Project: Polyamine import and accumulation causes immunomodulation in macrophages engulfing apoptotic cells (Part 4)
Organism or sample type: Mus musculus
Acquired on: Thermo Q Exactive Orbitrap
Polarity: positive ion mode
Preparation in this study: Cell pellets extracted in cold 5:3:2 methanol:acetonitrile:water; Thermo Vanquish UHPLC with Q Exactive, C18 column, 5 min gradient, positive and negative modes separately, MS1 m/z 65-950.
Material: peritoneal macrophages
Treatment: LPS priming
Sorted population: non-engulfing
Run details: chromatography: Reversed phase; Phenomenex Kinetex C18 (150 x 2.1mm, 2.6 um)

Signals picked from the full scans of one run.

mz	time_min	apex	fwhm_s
137.528	1.80	9.6e4	6
276.180	1.80	7.0e4	2
109.102	1.81	1.3e6	2
155.106	1.81	1.2e6	3
114.017	1.81	3.6e5	11
108.023	1.81	3.4e5	8
110.024	1.81	2.2e5	10
137.096	1.81	2.2e5	3
120.026	1.81	1.6e5	7
143.981	1.81	1.4e5	12
300.277	1.81	1.4e5	2
169.133	1.81	1.4e5	2
92.504	1.81	1.0e5	9
212.143	1.81	9.2e5	68
167.998	1.81	9.2e5	11
178.990	1.81	3.8e5	12
110.522	1.81	3.6e5	5
136.531	1.81	2.0e5	6
89.009	1.81	1.8e5	6
288.180	1.81	1.6e5	5
169.086	1.81	1.5e5	9
87.056	1.81	1.2e5	9
91.009	1.81	1.2e5	5
136.087	1.81	1.1e5	15
168.998	1.81	1.1e5	10
137.107	1.81	8.8e4	5
150.103	1.81	8.2e4	10
138.055	1.81	8.1e4	3
111.519	1.82	6.8e5	11
251.185	1.82	4.9e5	2
218.211	1.82	4.1e5	2
300.289	1.82	2.4e5	5
140.991	1.82	1.4e5	9
184.017	1.82	9.9e4	7
163.098	1.82	8.9e4	6
149.988	1.82	7.4e4	4
151.112	1.82	7.2e4	11
90.092	1.82	9.1e5	9
112.520	1.82	6.9e5	3
213.141	1.82	6.3e5	3
116.524	1.82	2.5e5	7
273.166	1.82	2.1e5	2
132.032	1.82	1.9e5	5
153.054	1.82	1.9e5	3
260.185	1.82	1.9e5	7
109.076	1.82	1.8e5	13
296.243	1.82	1.6e5	2
113.519	1.82	1.5e5	7
294.190	1.82	1.4e5	4
568.338	1.82	1.2e5	5
354.931	1.82	1.1e5	9
391.284	1.82	9.4e4	2
79.022	1.82	9.3e4	10
334.222	1.82	8.9e4	6
260.149	1.82	8.0e4	3
248.056	1.82	7.5e4	3
138.066	1.82	7.4e4	9
327.180	1.82	6.9e4	2
137.060	1.82	6.8e4	2
226.012	1.83	1.4e6	8
132.035	1.83	1.1e6	8
181.014	1.83	1.0e6	9
125.082	1.83	8.5e5	17
141.139	1.83	7.3e5	11
215.983	1.83	6.9e5	10
198.017	1.83	6.8e5	9
130.522	1.83	6.1e5	9
116.107	1.83	5.8e5	7
133.530	1.83	5.7e5	8
115.123	1.83	4.9e5	10
302.305	1.83	4.6e5	3
216.159	1.83	4.3e5	2
217.979	1.83	3.9e5	10
69.046	1.83	3.6e5	18
110.072	1.83	3.5e5	16
133.033	1.83	3.3e5	8
200.012	1.83	2.6e5	8
100.113	1.83	2.6e5	14
139.123	1.83	2.6e5	10
182.022	1.83	2.5e5	7
293.999	1.83	2.4e5	12
123.049	1.83	2.3e5	8
127.087	1.83	2.3e5	76
214.012	1.83	2.0e5	9
102.128	1.83	1.9e5	8
137.132	1.83	1.7e5	2
291.227	1.83	1.6e5	3
230.139	1.83	1.6e5	5
143.154	1.83	1.6e5	11
213.147	1.83	1.5e5	34
182.190	1.83	1.5e5	2
308.206	1.83	1.4e5	4
224.987	1.83	1.4e5	12
352.232	1.83	1.3e5	4
149.082	1.83	1.3e5	31
98.097	1.83	1.3e5	66
196.993	1.83	1.2e5	10
318.227	1.83	1.2e5	5
219.976	1.83	1.2e5	10
264.180	1.83	1.2e5	1
348.237	1.83	1.2e5	6
202.509	1.83	1.1e5	6
295.994	1.83	1.1e5	12
290.195	1.83	1.1e5	11
326.936	1.83	1.1e5	10
216.007	1.83	1.1e5	3
288.216	1.83	1.0e5	5
182.961	1.83	9.9e4	9
213.112	1.83	8.7e4	13
190.957	1.83	8.3e4	3
230.005	1.83	8.1e4	4
126.103	1.83	8.0e4	6
269.174	1.83	8.0e4	7
250.147	1.83	7.7e4	7
85.029	1.83	7.6e4	7
207.501	1.83	7.5e4	4
85.061	1.83	7.2e4	4
362.216	1.83	6.9e4	4
209.117	1.83	6.9e4	3
269.136	1.83	6.2e4	2
341.243	1.84	4.4e5	3
128.107	1.84	4.2e5	5
198.149	1.84	3.9e5	2
102.067	1.84	2.5e5	13
418.327	1.84	2.2e5	2
237.019	1.84	2.0e5	9
242.174	1.84	1.9e5	5
261.217	1.84	1.9e5	3
316.211	1.84	1.7e5	5
69.994	1.84	1.5e5	8
134.530	1.84	1.4e5	8
346.221	1.84	1.4e5	6
137.037	1.84	1.1e5	9
135.067	1.84	9.3e4	73
363.035	1.84	7.0e4	4
366.248	1.84	6.6e4	2
139.098	1.84	6.1e4	3
207.017	1.84	1.9e5	9
251.163	1.84	1.3e5	3
138.102	1.84	1.2e5	7
300.180	1.84	8.3e4	3
314.195	1.84	8.2e4	3
362.253	1.84	8.0e4	2
118.028	1.84	7.8e4	4
114.074	1.85	1.2e6	9
219.137	1.85	1.9e5	2
390.284	1.85	1.8e5	5
332.242	1.85	1.5e5	3
228.159	1.85	1.4e5	3
287.232	1.85	1.2e5	5
289.248	1.85	1.1e5	2
353.221	1.85	1.0e5	2
134.071	1.85	7.6e4	3
345.226	1.85	1.9e5	3
231.206	1.85	1.4e5	2
169.122	1.85	1.2e5	12
328.211	1.85	9.4e4	6
73.066	1.85	9.1e4	1
247.201	1.86	7.4e5	2
112.520	1.86	5.0e5	3
207.159	1.86	3.7e5	3
252.216	1.86	2.7e5	3
305.093	1.86	1.7e5	2
197.117	1.86	1.7e5	8
344.206	1.86	1.1e5	4
148.087	1.86	1.1e5	14
388.268	1.86	9.3e4	5
87.092	1.86	9.2e4	9
179.070	1.86	8.9e4	3
96.045	1.86	7.0e4	5
202.143	1.86	9.9e5	2
256.190	1.86	3.4e5	2
170.117	1.86	3.2e5	2
330.227	1.86	2.6e5	3
305.243	1.86	2.5e5	2
309.226	1.86	1.7e5	2
302.195	1.86	1.5e5	5
326.253	1.86	1.2e5	2
179.106	1.86	8.8e4	8
154.097	1.86	8.5e4	11
140.107	1.86	8.3e4	2
354.284	1.86	8.2e4	3
400.764	1.86	7.9e4	6
73.048	1.86	7.7e4	3
358.258	1.86	5.9e4	8
230.175	1.87	4.4e5	3
165.127	1.87	3.0e5	3
275.232	1.87	2.2e5	2
194.117	1.87	2.0e5	5
267.158	1.87	2.0e5	3
180.159	1.87	1.6e5	3
135.080	1.87	1.5e5	3
201.148	1.87	1.5e5	4
325.248	1.87	1.4e5	3
121.101	1.87	1.2e5	6
141.102	1.87	1.1e5	7
224.185	1.87	1.1e5	3
258.279	1.87	7.2e4	3
187.126	1.87	6.4e4	4
119.086	1.87	6.2e4	4
212.164	1.87	3.1e5	5
105.043	1.88	1.1e6	9
185.114	1.88	5.5e5	2
327.216	1.88	2.4e5	2
229.141	1.88	2.3e5	3
223.130	1.88	2.2e5	2
123.117	1.88	1.6e5	4
158.964	1.88	1.5e5	2
331.208	1.88	1.4e5	2
497.342	1.88	1.1e5	6
466.329	1.88	1.0e5	5
80.949	1.88	9.6e4	5
526.376	1.88	9.4e4	6
115.050	1.88	9.3e4	5
367.209	1.88	8.8e4	5
348.197	1.88	8.4e4	2
467.258	1.88	8.0e4	1
438.297	1.88	7.4e4	2
307.151	1.88	7.1e4	1
164.070	1.88	5.5e4	2
89.069	1.88	4.0e5	11
367.237	1.88	3.1e5	2
468.254	1.88	2.9e5	2
205.060	1.88	2.1e5	2
111.081	1.88	1.9e5	10
85.068	1.88	1.9e5	6
332.330	1.88	1.6e5	5
184.181	1.88	1.4e5	9
279.018	1.88	1.4e5	3
349.258	1.88	9.0e4	2
90.507	1.89	1.0e6	2
544.339	1.89	5.9e5	4
140.011	1.89	5.6e5	3
98.985	1.89	5.0e5	3
118.065	1.89	4.5e5	3
110.522	1.89	4.1e5	2
228.135	1.89	3.0e5	2
127.112	1.89	3.0e5	3
522.354	1.89	2.8e5	7
217.104	1.89	2.6e5	2
167.154	1.89	2.3e5	11
480.344	1.89	1.8e5	5
127.016	1.89	1.7e5	2
162.091	1.89	1.7e5	4
130.123	1.89	1.3e5	5
253.143	1.89	1.1e5	10
152.995	1.89	8.9e4	9
221.993	1.89	8.9e4	10
157.122	1.89	8.4e4	8
171.138	1.89	7.5e4	2
149.060	1.89	7.4e4	2
241.179	1.89	7.2e4	6
132.537	1.89	6.1e4	2
153.127	1.89	5.3e4	2
135.117	1.89	5.0e4	5
216.195	1.89	1.4e6	2
524.370	1.89	1.3e6	7
139.075	1.89	1.2e6	4
155.047	1.89	5.8e5	2
496.339	1.89	2.6e5	8
494.323	1.89	1.4e5	4
261.253	1.89	1.2e5	2
274.273	1.89	1.1e5	8
272.185	1.89	1.1e5	4
169.170	1.89	1.0e5	9
482.323	1.89	8.4e4	4
180.989	1.89	7.5e4	10
223.169	1.89	5.9e4	3
126.055	1.89	5.3e4	4
89.507	1.90	4.2e5	10
186.221	1.90	4.2e5	2
117.066	1.90	4.0e5	78
196.016	1.90	2.6e5	12
129.127	1.90	2.1e5	3
222.146	1.90	1.0e5	2
346.258	1.90	9.5e4	8
199.169	1.90	9.4e4	6
195.160	1.90	8.5e4	1
271.153	1.90	8.3e4	2
343.787	1.90	8.3e4	7
344.242	1.90	7.7e4	5
265.161	1.90	7.4e4	3
492.294	1.90	7.2e4	3
181.158	1.90	7.0e4	2
240.218	1.90	6.5e4	2
391.284	1.90	6.4e4	4
293.174	1.90	5.7e4	3
297.242	1.90	5.1e4	6
183.988	1.90	4.8e4	7
155.993	1.90	4.7e4	3
200.164	1.91	1.2e6	2
466.315	1.91	4.7e5	2
110.522	1.91	4.0e5	1
109.023	1.91	3.8e5	12
95.050	1.91	3.5e5	4
245.222	1.91	2.7e5	3
95.061	1.91	2.0e5	12
198.185	1.91	1.9e5	2
258.206	1.91	1.8e5	5
332.206	1.91	1.5e5	3
376.232	1.91	1.5e5	3
360.237	1.91	1.4e5	2
483.342	1.91	1.4e5	1
420.258	1.91	1.2e5	3
502.292	1.91	1.1e5	7
152.016	1.91	9.8e4	3
523.358	1.91	9.6e4	7
219.057	1.91	9.4e4	4
113.096	1.91	7.5e4	4
464.284	1.91	7.5e4	2
430.279	1.91	7.2e4	7
142.142	1.91	6.4e4	5
364.269	1.91	6.2e4	4
406.278	1.91	5.5e4	4
266.172	1.91	3.0e5	2
144.138	1.91	1.6e5	5
234.148	1.91	9.2e4	2
159.149	1.91	8.5e4	9
207.124	1.91	7.6e4	4
404.263	1.91	7.0e4	5
356.242	1.91	6.2e4	3
289.248	1.92	9.3e5	3
405.284	1.92	2.3e5	3
257.222	1.92	1.1e5	4
384.294	1.92	9.4e4	3
242.284	1.92	6.9e4	3
111.067	1.92	5.7e4	4
416.299	1.92	5.5e4	4
387.273	1.92	1.7e5	2
179.063	1.92	9.6e4	10
79.030	1.92	4.7e4	4
110.522	1.93	3.8e5	3
450.341	1.93	2.9e5	3
422.310	1.93	2.4e5	2
213.982	1.93	1.6e5	11
343.285	1.93	1.4e5	8
224.011	1.93	1.3e5	12
195.138	1.93	1.2e5	13
811.666	1.93	1.1e5	7
706.536	1.93	1.1e5	8
110.519	1.93	9.1e4	5
74.099	1.93	7.5e4	4
247.153	1.93	7.0e4	2
785.586	1.93	6.9e4	8
126.103	1.93	6.3e4	2
358.294	1.93	5.6e4	4
402.248	1.93	4.9e4	3
386.253	1.93	4.8e4	4
137.107	1.93	4.8e4	4
118.123	1.93	4.0e4	2
703.573	1.93	1.1e6	8
144.982	1.93	5.9e5	12
788.615	1.93	5.3e5	8
232.190	1.93	3.9e5	2
758.568	1.93	3.4e5	8
520.339	1.93	3.3e5	3
146.980	1.93	2.8e5	10
130.533	1.93	2.0e5	8
237.148	1.93	1.3e5	11
192.102	1.93	1.3e5	1
300.216	1.93	1.1e5	5
374.253	1.93	9.7e4	9
339.344	1.93	9.5e4	8
701.557	1.93	8.9e4	8
302.232	1.93	8.7e4	9
334.222	1.93	8.7e4	4
427.266	1.93	8.2e4	2
314.232	1.93	7.2e4	4
372.274	1.93	6.9e4	5
327.179	1.93	6.8e4	2
292.211	1.93	6.7e4	3
216.159	1.93	6.4e4	4
311.221	1.93	6.4e4	4
786.595	1.93	6.4e4	5
178.122	1.93	6.1e4	3
390.248	1.93	6.1e4	4
155.143	1.93	5.4e4	5
73.085	1.93	5.3e4	4
761.585	1.93	5.0e4	4
78.174	1.93	4.9e4	3
300.180	1.93	4.6e4	3
75.094	1.93	4.4e4	5
766.572	1.93	4.0e4	5
376.268	1.93	3.8e4	3
246.242	1.94	9.4e5	2
732.552	1.94	3.8e5	8
570.354	1.94	2.5e5	3
186.131	1.94	2.4e5	9
255.158	1.94	1.5e5	3
211.180	1.94	1.5e5	2
762.599	1.94	1.1e5	8
282.278	1.94	1.0e5	7
286.201	1.94	8.6e4	8
219.138	1.94	7.9e4	2
546.352	1.94	6.1e4	4
768.551	1.94	5.5e4	6
281.247	1.94	5.5e4	3
344.206	1.94	5.2e4	2
785.650	1.94	4.5e4	7
813.683	1.94	2.0e5	7
